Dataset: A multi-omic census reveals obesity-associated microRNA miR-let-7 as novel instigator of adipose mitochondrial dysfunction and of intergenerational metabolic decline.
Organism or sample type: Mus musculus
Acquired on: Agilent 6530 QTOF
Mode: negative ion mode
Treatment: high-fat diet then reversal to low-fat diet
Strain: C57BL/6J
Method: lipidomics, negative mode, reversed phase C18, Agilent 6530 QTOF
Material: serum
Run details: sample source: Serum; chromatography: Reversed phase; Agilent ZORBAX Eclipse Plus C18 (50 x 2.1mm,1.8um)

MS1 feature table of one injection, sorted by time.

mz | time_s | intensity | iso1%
253.142 | 291 | 1.4e3 | -
280.105 | 291 | 1.2e3 | -
921.566 | 292 | 2.4e3 | -
241.216 | 292 | 2.1e3 | -
646.500 | 292 | 1.1e3 | -
844.547 | 293 | 1.1e3 | -
475.211 | 293 | 2.0e3 | -
1036.569 | 293 | 1.3e3 | 60
466.310 | 294 | 1.8e3 | -
426.367 | 294 | 1.3e3 | -
817.555 | 294 | 1.2e3 | -
850.561 | 294 | 1.5e3 | 61
288.012 | 294 | 1.4e3 | -
351.325 | 294 | 1.4e3 | -
138.019 | 294 | 1.1e3 | -
954.566 | 295 | 2.8e3 | 63
826.558 | 295 | 2.5e3 | -
575.431 | 295 | 1.7e3 | 50
762.556 | 295 | 1.4e3 | -
717.555 | 295 | 1.2e3 | -
844.563 | 295 | 1.2e3 | -
1004.578 | 296 | 2.7e3 | 55
227.200 | 296 | 2.4e3 | -
223.140 | 296 | 1.8e3 | -
780.559 | 296 | 1.8e3 | 46
827.566 | 296 | 1.6e3 | -
212.099 | 296 | 1.3e3 | -
579.400 | 296 | 1.3e3 | -
775.577 | 297 | 1.2e3 | 68
1086.581 | 297 | 1.2e3 | 56
735.536 | 297 | 2.0e3 | -
197.049 | 297 | 2.0e3 | -
875.550 | 297 | 1.4e3 | -
641.512 | 297 | 1.1e3 | 63
924.583 | 298 | 1.5e3 | 53
895.571 | 298 | 1.7e3 | -
1110.586 | 298 | 1.5e3 | 63
701.563 | 298 | 1.3e3 | -
972.577 | 298 | 1.1e3 | -
1028.580 | 299 | 2.9e3 | 68
994.578 | 299 | 2.2e3 | 64
971.580 | 300 | 2.4e3 | -
1052.577 | 300 | 1.6e3 | 62
1022.566 | 300 | 1.1e3 | 69
267.231 | 300 | 1.2e3 | -
219.004 | 300 | 1.2e3 | -
969.566 | 301 | 2.8e3 | -
225.005 | 301 | 2.6e3 | -
702.544 | 301 | 1.3e3 | 59
359.000 | 301 | 1.1e3 | -
570.508 | 301 | 2.3e3 | 44
387.217 | 301 | 1.1e3 | -
439.378 | 302 | 1.7e3 | -
538.483 | 302 | 1.2e3 | -
253.032 | 302 | 1.9e3 | -
253.140 | 302 | 1.1e3 | -
305.214 | 303 | 3.0e3 | -
852.575 | 303 | 2.3e3 | 59
101.001 | 303 | 2.0e3 | -
217.160 | 303 | 1.1e3 | -
195.083 | 303 | 1.6e3 | -
288.017 | 303 | 1.5e3 | -
1062.584 | 304 | 2.7e3 | 50
577.446 | 304 | 1.9e3 | -
410.312 | 304 | 1.7e3 | -
309.179 | 304 | 1.6e3 | -
430.155 | 304 | 1.6e3 | -
1144.587 | 304 | 1.2e3 | 66
409.310 | 304 | 3.1e3 | -
1138.570 | 304 | 1.8e3 | 63
447.205 | 305 | 1.1e3 | -
217.121 | 305 | 2.2e3 | -
1056.566 | 305 | 2.2e3 | 55
688.492 | 305 | 2.0e3 | 57
353.206 | 305 | 1.4e3 | -
568.492 | 305 | 1.3e3 | -
916.587 | 305 | 1.2e3 | 51
202.986 | 305 | 1.1e3 | -
726.935 | 305 | 1.1e3 | 94
203.028 | 306 | 1.8e3 | -
297.082 | 306 | 1.6e3 | -
202.032 | 306 | 1.6e3 | -
219.005 | 306 | 1.1e3 | -
874.554 | 306 | 1.1e3 | -
902.590 | 306 | 1.6e3 | -
171.133 | 307 | 1.9e3 | -
186.038 | 307 | 1.9e3 | -
1656.142 | 307 | 1.8e3 | 117
761.495 | 307 | 1.7e3 | -
521.381 | 307 | 1.1e3 | -
155.002 | 307 | 2.9e3 | -
389.287 | 308 | 1.7e3 | -
565.443 | 308 | 1.5e3 | -
176.056 | 308 | 1.4e3 | -
338.235 | 308 | 1.1e3 | -
1480.888 | 309 | 1.7e3 | 88
156.027 | 309 | 1.4e3 | -
520.909 | 309 | 1.3e3 | -
128.034 | 309 | 1.3e3 | -
775.548 | 309 | 2.5e3 | 68
